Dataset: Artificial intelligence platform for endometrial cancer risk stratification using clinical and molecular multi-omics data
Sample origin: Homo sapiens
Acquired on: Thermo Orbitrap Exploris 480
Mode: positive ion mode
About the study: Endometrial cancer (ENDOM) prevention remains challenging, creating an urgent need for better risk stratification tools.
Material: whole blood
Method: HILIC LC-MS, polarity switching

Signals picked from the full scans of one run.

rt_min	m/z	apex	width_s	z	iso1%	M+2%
1.66	84.286	1.1e6	15	-	-	-
1.66	202.180	8.4e5	13	-	-	-
1.66	201.644	7.4e5	11	-	-	-
1.66	130.159	7.3e5	5	-	-	-
1.66	157.076	6.6e5	34	-	-	-
1.67	796.581	3.8e6	10	1	63	-
1.67	705.487	1.1e6	11	-	-	-
1.67	150.058	6.8e5	7	-	-	-
1.67	92.062	5.7e5	14	-	-	-
1.69	85.399	8.7e5	17	-	-	-
1.70	453.368	1.5e6	9	-	-	-
1.70	795.570	7.5e5	15	-	-	-
1.71	705.989	9.0e5	7	-	-	-
1.72	334.295	8.1e5	11	-	-	-
1.74	782.474	3.3e6	20	-	-	-
1.74	87.176	1.8e6	9	-	-	-
1.74	496.339	5.7e5	11	-	-	-
1.74	85.511	5.5e5	11	-	-	-
1.75	520.332	1.7e6	17	-	-	-
1.75	793.555	1.6e6	13	-	-	-
1.75	89.395	9.9e5	18	-	-	-
1.75	89.507	5.5e5	19	-	-	-
1.75	746.482	5.4e5	5	-	-	-
1.77	362.166	7.2e5	9	-	-	-
1.77	195.644	6.9e5	23	-	-	-
1.79	97.076	9.6e5	19	-	-	-
1.79	728.003	7.7e5	3	-	-	-
1.79	431.352	5.2e5	5	-	-	-
1.80	782.492	2.3e6	19	-	-	-
1.80	783.478	1.4e6	18	-	-	-
1.80	82.053	8.8e5	46	-	-	-
1.80	475.378	7.4e5	17	-	-	-
1.80	170.071	7.1e5	25	-	-	-
1.80	84.044	4.7e5	5	-	-	-
1.81	86.729	2.4e6	15	-	-	-
1.81	169.134	1.8e6	5	-	-	-
1.81	794.565	1.8e6	13	-	-	-
1.81	86.840	1.1e6	8	-	-	-
1.81	477.395	6.5e5	8	-	-	-
1.81	221.092	6.1e5	11	-	-	-
